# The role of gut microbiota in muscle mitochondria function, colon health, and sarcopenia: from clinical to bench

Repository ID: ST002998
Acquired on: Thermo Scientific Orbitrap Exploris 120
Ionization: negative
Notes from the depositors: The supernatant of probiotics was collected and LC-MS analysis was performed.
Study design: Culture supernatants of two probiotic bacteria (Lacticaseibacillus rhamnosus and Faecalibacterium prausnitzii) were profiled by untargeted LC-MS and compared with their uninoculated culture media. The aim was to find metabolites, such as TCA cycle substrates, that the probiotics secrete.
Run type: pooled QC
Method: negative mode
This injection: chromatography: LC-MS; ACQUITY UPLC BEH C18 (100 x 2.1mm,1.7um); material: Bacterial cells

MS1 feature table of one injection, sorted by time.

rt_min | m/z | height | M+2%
3.74 | 523.3 | 6.9e5 | -
3.74 | 272.2 | 6.3e5 | -
3.74 | 568.3 | 4.9e5 | -
3.74 | 386.2 | 4.4e5 | -
3.74 | 674.8 | 4.2e5 | -
3.74 | 675.3 | 2.9e5 | -
3.74 | 371.2 | 2.3e5 | -
3.74 | 418.7 | 2.0e5 | -
3.74 | 539.7 | 1.6e5 | -
3.74 | 414.1 | 1.5e5 | -
3.74 | 636.8 | 1.3e5 | -
3.74 | 673.3 | 1.3e5 | -
3.74 | 413.7 | 1.1e5 | -
3.74 | 583.8 | 1.1e5 | -
3.74 | 167.0 | 7.5e4 | -
3.75 | 280.1 | 1.1e6 | -
3.75 | 204.1 | 4.8e5 | -
3.75 | 443.7 | 4.6e5 | -
3.75 | 598.8 | 3.8e5 | -
3.75 | 542.2 | 2.0e5 | -
3.75 | 426.2 | 1.5e5 | -
3.75 | 833.4 | 1.3e5 | -
3.75 | 721.3 | 1.3e5 | -
3.75 | 845.4 | 1.2e5 | -
3.75 | 771.4 | 1.2e5 | -
3.75 | 564.2 | 1.1e5 | -
3.75 | 621.3 | 1.1e5 | -
3.75 | 536.7 | 9.8e4 | -
3.75 | 383.1 | 9.2e4 | -
3.76 | 444.2 | 1.6e6 | -
3.76 | 722.3 | 1.4e6 | -
3.76 | 531.2 | 1.4e6 | -
3.76 | 246.1 | 1.2e6 | -
3.76 | 360.6 | 1.2e6 | -
3.76 | 255.2 | 5.5e5 | -
3.76 | 361.1 | 4.7e5 | -
3.76 | 430.2 | 4.2e5 | -
3.76 | 285.1 | 4.0e5 | -
3.76 | 501.3 | 3.8e5 | -
3.76 | 768.3 | 1.4e5 | -
3.76 | 770.4 | 1.1e5 | -
3.76 | 412.2 | 9.8e4 | -
3.77 | 550.2 | 2.5e6 | -
3.77 | 121.0 | 1.6e6 | -
3.77 | 588.1 | 1.5e6 | -
3.77 | 202.0 | 5.0e5 | -
3.77 | 419.2 | 3.5e5 | -
3.77 | 554.2 | 2.4e5 | -
3.77 | 656.3 | 2.3e5 | -
3.79 | 415.1 | 1.5e6 | -
3.79 | 439.2 | 1.1e6 | -
3.79 | 355.1 | 9.6e5 | -
3.79 | 326.1 | 4.2e5 | -
3.79 | 170.0 | 3.9e5 | -
3.79 | 657.3 | 3.8e5 | -
3.79 | 517.2 | 3.7e5 | -
3.79 | 530.2 | 3.4e5 | -
3.79 | 481.1 | 2.8e5 | -
3.79 | 699.3 | 2.3e5 | -
3.79 | 786.3 | 1.7e5 | -
3.80 | 186.0 | 2.0e6 | -
3.80 | 215.1 | 2.0e6 | -
3.80 | 626.3 | 2.0e6 | -
3.80 | 519.2 | 1.7e6 | -
3.80 | 305.0 | 1.1e6 | -
3.80 | 97.0 | 1.0e6 | -
3.80 | 514.3 | 9.6e5 | -
3.80 | 496.2 | 8.3e5 | -
3.80 | 598.2 | 6.6e5 | -
3.80 | 611.3 | 5.3e5 | -
3.80 | 374.1 | 5.2e5 | -
3.80 | 592.2 | 4.3e5 | -
3.80 | 527.1 | 4.2e5 | -
3.80 | 528.2 | 3.5e5 | -
3.80 | 171.0 | 3.3e5 | -
3.80 | 446.2 | 3.1e5 | -
3.80 | 476.1 | 3.1e5 | -
3.80 | 277.1 | 3.0e5 | -
3.80 | 1018.0 | 2.2e5 | -
3.80 | 305.5 | 1.8e5 | -
3.80 | 652.3 | 1.3e5 | -
3.80 | 256.2 | 1.0e5 | -
3.80 | 493.2 | 7.7e4 | -
3.81 | 267.0 | 1.6e6 | -
3.81 | 299.1 | 1.2e6 | -
3.81 | 639.8 | 1.1e6 | -
3.81 | 235.0 | 8.8e5 | -
3.81 | 640.3 | 7.4e5 | -
3.81 | 367.1 | 7.3e5 | -
3.81 | 356.2 | 5.1e5 | -
3.81 | 142.0 | 4.3e5 | -
3.81 | 495.7 | 3.3e5 | -
3.81 | 573.2 | 3.1e5 | -
3.81 | 606.8 | 3.0e5 | -
3.81 | 563.2 | 2.2e5 | -
3.81 | 398.1 | 2.0e5 | -
3.81 | 699.8 | 1.1e5 | -
3.82 | 358.1 | 1.5e6 | -
3.82 | 516.2 | 1.1e6 | -
3.82 | 273.1 | 6.4e5 | -
3.82 | 423.1 | 6.1e5 | -
3.82 | 540.2 | 5.8e5 | -
3.82 | 572.3 | 5.0e5 | -
3.82 | 85.0 | 4.1e5 | -
3.82 | 456.2 | 3.8e5 | -
3.82 | 571.3 | 1.7e5 | -
3.82 | 706.3 | 1.4e5 | -
3.82 | 705.2 | 1.4e5 | -
3.83 | 284.1 | 2.3e6 | -
3.83 | 143.0 | 1.2e6 | -
3.83 | 297.0 | 1.2e6 | -
3.83 | 156.0 | 8.1e5 | -
3.83 | 411.2 | 5.7e5 | -
3.83 | 389.2 | 5.5e5 | -
3.83 | 1017.5 | 4.7e5 | -
3.83 | 296.1 | 4.6e5 | -
3.83 | 83.0 | 4.0e5 | -
3.83 | 1017.0 | 3.8e5 | -
3.83 | 363.1 | 3.5e5 | -
3.83 | 382.2 | 3.3e5 | -
3.83 | 323.1 | 3.2e5 | -
3.83 | 75.9 | 2.4e5 | -
3.83 | 212.1 | 2.3e5 | -
3.83 | 622.3 | 1.6e5 | -
3.83 | 607.3 | 1.0e5 | -
3.84 | 433.2 | 2.4e6 | -
3.84 | 716.3 | 1.8e6 | -
3.84 | 505.2 | 1.3e6 | 14
3.84 | 629.3 | 1.2e6 | -
3.84 | 216.1 | 9.4e5 | -
3.84 | 287.6 | 8.7e5 | -
3.84 | 281.1 | 8.2e5 | -
3.84 | 280.1 | 8.1e5 | -
3.84 | 727.3 | 8.0e5 | -
3.84 | 744.3 | 7.2e5 | -
3.84 | 628.3 | 6.9e5 | -
3.84 | 173.1 | 6.6e5 | -
3.84 | 526.8 | 5.1e5 | -
3.84 | 549.2 | 5.1e5 | -
3.84 | 645.3 | 4.5e5 | -
3.84 | 486.2 | 3.9e5 | -
3.84 | 90.0 | 3.7e5 | -
3.84 | 669.3 | 3.7e5 | -
3.84 | 479.2 | 3.5e5 | -
3.84 | 856.4 | 3.4e5 | -
3.84 | 712.3 | 2.4e5 | -
3.84 | 498.3 | 2.3e5 | -
3.84 | 543.2 | 2.0e5 | -
3.84 | 819.4 | 2.0e5 | -
3.85 | 275.1 | 2.3e6 | -
3.85 | 314.1 | 1.8e6 | -
3.85 | 376.1 | 1.4e6 | -
3.85 | 302.1 | 1.2e6 | -
3.85 | 303.1 | 1.0e6 | -
3.85 | 569.2 | 9.5e5 | -
3.85 | 387.1 | 6.9e5 | -
3.85 | 510.1 | 6.6e5 | -
3.85 | 515.2 | 6.1e5 | -
3.85 | 634.8 | 5.4e5 | -
3.85 | 272.1 | 5.1e5 | -
3.85 | 364.1 | 4.0e5 | -
3.85 | 98.0 | 2.8e5 | -
3.85 | 802.3 | 2.6e5 | -
3.85 | 605.2 | 2.5e5 | -
3.85 | 537.2 | 2.5e5 | -
3.85 | 970.4 | 2.3e5 | -
3.85 | 448.2 | 2.3e5 | -
3.85 | 442.2 | 2.3e5 | -
3.85 | 447.7 | 2.3e5 | -
3.85 | 457.7 | 2.1e5 | -
3.85 | 615.3 | 2.1e5 | -
3.85 | 368.1 | 2.0e5 | -
3.85 | 462.2 | 1.5e5 | -
3.85 | 617.2 | 1.2e5 | -
3.86 | 487.2 | 2.1e6 | -
3.86 | 204.1 | 2.1e6 | -
3.86 | 207.1 | 2.1e6 | -
3.86 | 304.1 | 2.0e6 | -
3.86 | 329.1 | 1.5e6 | -
3.86 | 362.1 | 1.3e6 | -
3.86 | 264.1 | 1.3e6 | -
3.86 | 168.0 | 1.2e6 | -
3.86 | 152.1 | 1.2e6 | -
3.86 | 527.2 | 1.1e6 | -
3.86 | 321.1 | 8.9e5 | -
3.86 | 345.2 | 8.7e5 | -
3.86 | 266.1 | 8.4e5 | -
3.86 | 344.1 | 7.7e5 | -
3.86 | 354.1 | 5.6e5 | -
3.86 | 260.1 | 4.8e5 | -
3.86 | 508.2 | 4.5e5 | -
3.86 | 504.2 | 4.3e5 | -
3.86 | 165.0 | 4.0e5 | -
3.86 | 250.1 | 3.7e5 | -
3.86 | 635.3 | 3.5e5 | -
3.86 | 76.1 | 3.4e5 | -
3.86 | 856.9 | 3.1e5 | -
3.86 | 464.2 | 3.1e5 | -
3.86 | 236.1 | 3.0e5 | -
3.86 | 206.0 | 2.9e5 | -
